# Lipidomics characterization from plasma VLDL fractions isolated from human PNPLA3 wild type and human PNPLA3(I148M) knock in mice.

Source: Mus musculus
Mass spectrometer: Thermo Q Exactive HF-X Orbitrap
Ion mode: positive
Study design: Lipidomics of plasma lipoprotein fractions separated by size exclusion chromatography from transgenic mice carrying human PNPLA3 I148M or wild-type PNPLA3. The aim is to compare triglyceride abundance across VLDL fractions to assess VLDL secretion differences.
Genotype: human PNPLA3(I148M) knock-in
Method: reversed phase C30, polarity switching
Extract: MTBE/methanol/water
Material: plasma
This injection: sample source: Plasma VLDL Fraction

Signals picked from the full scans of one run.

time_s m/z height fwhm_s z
986 263.1492 9.8e4 17 -
987 588.5565 2.8e5 10 -
987 611.4656 1.9e5 4 -
987 409.1984 1.5e5 14 -
987 453.3583 1.3e5 8 -
987 251.2231 1.3e5 8 -
987 409.3720 1.2e5 10 -
987 343.0450 1.1e5 7 -
987 278.1603 1.0e5 11 -
987 419.3152 9.9e4 9 -
987 606.5098 3.6e5 8 1
987 506.5131 2.2e5 176 -
987 466.3751 9.9e4 6 -
987 311.1447 9.7e4 15 -
988 506.4725 3.4e5 15 -
988 585.4776 1.0e5 10 -
989 589.5599 1.4e5 6 -
989 240.1706 1.3e5 86 -
989 221.1011 1.1e5 7 -
990 240.1899 1.3e5 33 -
990 229.1047 1.3e5 42 -
990 267.1930 1.2e5 17 -
991 281.2335 1.3e5 17 -
991 277.2020 1.2e5 18 -
991 272.1856 1.0e5 18 -
992 265.0035 1.7e5 323 -
992 340.3323 1.1e5 23 -
993 507.4751 1.6e5 15 -
993 255.1450 1.3e5 39 -
993 726.6113 1.3e5 32 -
993 275.1462 1.2e5 10 -
993 320.2558 1.0e5 8 -
993 409.2550 9.9e4 10 -
993 747.5665 9.7e4 8 -
994 637.6249 1.5e5 112 -
994 606.6018 1.3e5 9 -
994 663.5806 1.1e5 7 -
994 270.1559 1.1e5 12 -
994 212.1757 9.9e4 18 -
995 648.5719 3.3e5 11 1
995 744.6733 1.8e5 130 -
995 309.2034 1.6e5 189 -
995 331.2092 1.3e5 7 -
995 987.8935 1.2e5 8 -
995 790.5897 1.2e5 26 -
995 266.1476 1.2e5 86 -
995 668.6181 1.1e5 7 -
995 751.6331 1.0e5 18 -
995 307.1878 9.5e4 10 -
996 329.1568 1.2e5 9 -
996 226.0122 1.1e5 6 -
996 378.3211 9.7e4 6 -
996 278.1602 9.7e4 5 -
996 281.1596 9.4e4 8 -
997 610.5196 1.6e5 9 -
997 233.1536 1.6e5 15 -
997 215.1755 1.2e5 28 -
997 225.1961 1.1e5 11 -
997 215.2200 1.1e5 11 -
998 227.2118 1.5e5 37 -
998 240.1807 1.1e5 5 -
998 344.0471 1.0e5 11 -
999 679.6352 1.5e5 60 -
999 494.4764 1.3e5 33 -
999 1071.9407 1.1e5 19 -
1000 228.1457 1.6e5 26 -
1000 372.2802 1.5e5 81 -
1000 323.2190 1.5e5 68 -
1000 551.2410 1.4e5 61 -
1000 723.5149 1.4e5 48 -
1000 689.6436 1.3e5 28 -
1000 224.9268 1.3e5 15 -
1000 222.1712 1.3e5 11 -
1001 257.1723 1.7e5 287 -
1001 437.1935 1.4e5 32 -
1001 263.1866 1.3e5 44 -
1001 667.6630 1.1e5 28 -
1002 748.5218 1.4e5 12 -
1002 390.2981 1.1e5 10 -
1003 732.5475 1.4e5 53 -
1003 339.2140 1.4e5 52 -
1003 714.6591 1.0e5 10 -
1003 337.1607 1.0e5 13 -
1003 407.3355 9.5e4 7 -
1003 240.1080 9.5e4 15 -
1004 378.3214 1.2e5 11 -
1004 392.2879 1.0e5 10 -
1005 769.5956 2.0e5 11 -
1005 496.3853 1.5e5 32 -
1006 764.6404 2.3e5 13 -
1006 315.1226 1.5e5 31 -
1006 265.1774 1.1e5 18 -
1007 243.0194 1.6e5 36 -
1007 366.1394 1.2e5 7 -
1007 294.2277 1.1e5 21 -
1008 275.1174 2.2e5 6 -
1008 251.1254 1.2e5 47 -
1008 489.4783 1.2e5 15 -
1009 356.9094 1.1e5 11 -
1009 272.1856 1.0e5 10 -
1009 283.0701 9.9e4 8 -
1009 278.2690 9.9e4 4 -
1009 299.2196 1.3e5 10 -
1009 409.2550 1.2e5 5 -
1010 748.5216 1.4e5 10 -
1010 226.0120 1.4e5 5 -
1010 274.2015 1.3e5 40 -
1010 258.1561 1.2e5 23 -
1010 331.2092 1.2e5 6 -
1010 341.1116 9.9e4 12 -
1011 1000.9019 1.3e5 24 -
1011 751.6332 9.8e4 4 -
1012 302.2338 1.4e5 27 -
1012 268.1021 1.2e5 28 -
1012 302.3055 1.2e5 11 -
1012 279.1576 1.2e5 7 -
1012 241.0696 1.2e5 63 -
1012 309.1674 1.1e5 4 -
1012 337.1982 1.1e5 9 -
1012 235.1915 1.0e5 26 -
1012 296.2075 9.6e4 10 -
1013 219.0859 1.7e5 104 -
1013 531.5251 1.2e5 18 -
1013 585.4774 1.1e5 15 -
1013 211.1441 9.9e4 5 -
1013 251.2230 9.5e4 12 -
1014 408.3324 1.4e5 43 -
1014 542.4267 1.3e5 13 -
1014 341.2299 1.3e5 17 -
1014 286.2376 1.2e5 6 -
1014 392.2880 1.1e5 8 -
1014 353.2296 9.6e4 7 -
1015 223.0699 1.1e5 12 -
1015 229.1913 1.0e5 12 -
1016 313.1983 1.9e5 366 -
1016 293.1722 1.4e5 125 -
1016 278.1603 1.3e5 18 -
1017 305.0291 1.7e5 61 -
1017 476.3072 1.2e5 10 -
1017 429.3189 1.2e5 35 -
1017 321.2038 1.2e5 8 -
1017 562.5756 1.1e5 12 -
1018 933.2712 3.0e5 6 1
1018 258.1561 1.3e5 18 -
1018 277.2020 1.2e5 8 -
1018 265.1325 1.1e5 10 -
1018 328.2846 9.9e4 8 -
1018 275.1465 9.6e4 10 -
1019 959.2866 2.3e5 4 1
1019 977.2969 1.9e5 4 -
1019 261.1962 1.3e5 14 -
1019 381.1495 1.1e5 8 -
1019 249.1461 1.0e5 7 -
1019 689.6434 1.0e5 7 -
1020 283.1875 1.6e5 143 -
1020 813.6851 1.5e5 6 -
1020 222.1712 1.2e5 10 -
1020 335.2554 1.1e5 5 -
1020 409.2550 1.0e5 4 -
1021 256.0870 1.4e5 26 -
1022 275.1171 1.5e5 5 -
1022 233.1536 1.2e5 7 -
1022 226.0120 1.1e5 8 -
1022 246.1204 1.0e5 13 -
1022 240.1809 1.0e5 4 -
1023 753.6142 2.6e5 8 -
1023 390.2977 1.3e5 9 -
1023 487.3608 1.3e5 10 -
1023 225.1961 1.3e5 7 -
1023 270.1559 1.1e5 16 -
1024 1072.9424 1.1e5 7 -
1024 210.0986 1.0e5 8 -
1024 240.1900 1.2e5 30 -
1025 373.1832 1.2e5 12 -
1025 344.0471 1.1e5 10 -
1025 335.2192 1.1e5 8 -
1026 553.4812 2.3e5 10 -
1026 268.1398 2.1e5 445 -
1026 728.6785 1.8e5 4 -
1026 408.3323 1.5e5 25 -
1026 790.5891 1.1e5 11 -
1027 939.8497 3.6e5 8 1
1027 754.6953 2.0e5 5 -
1027 432.2384 1.5e5 30 -
1027 798.7205 1.3e5 4 -
1027 263.1495 1.3e5 24 -
1027 207.1493 1.3e5 11 -
1027 271.1764 1.2e5 34 -
1027 1071.9393 1.1e5 26 -
1027 661.6613 1.1e5 5 -
1028 961.8322 3.9e5 7 1
1028 729.6889 2.8e5 7 1
1028 623.5014 2.3e5 10 -
1028 919.8814 1.9e5 4 -
1028 489.4784 1.2e5 17 -
1029 421.3520 1.6e5 191 -
1029 215.1755 1.5e5 30 -
1029 214.1802 1.5e5 341 -
1029 268.1022 1.2e5 18 -
1029 267.1932 1.2e5 11 -
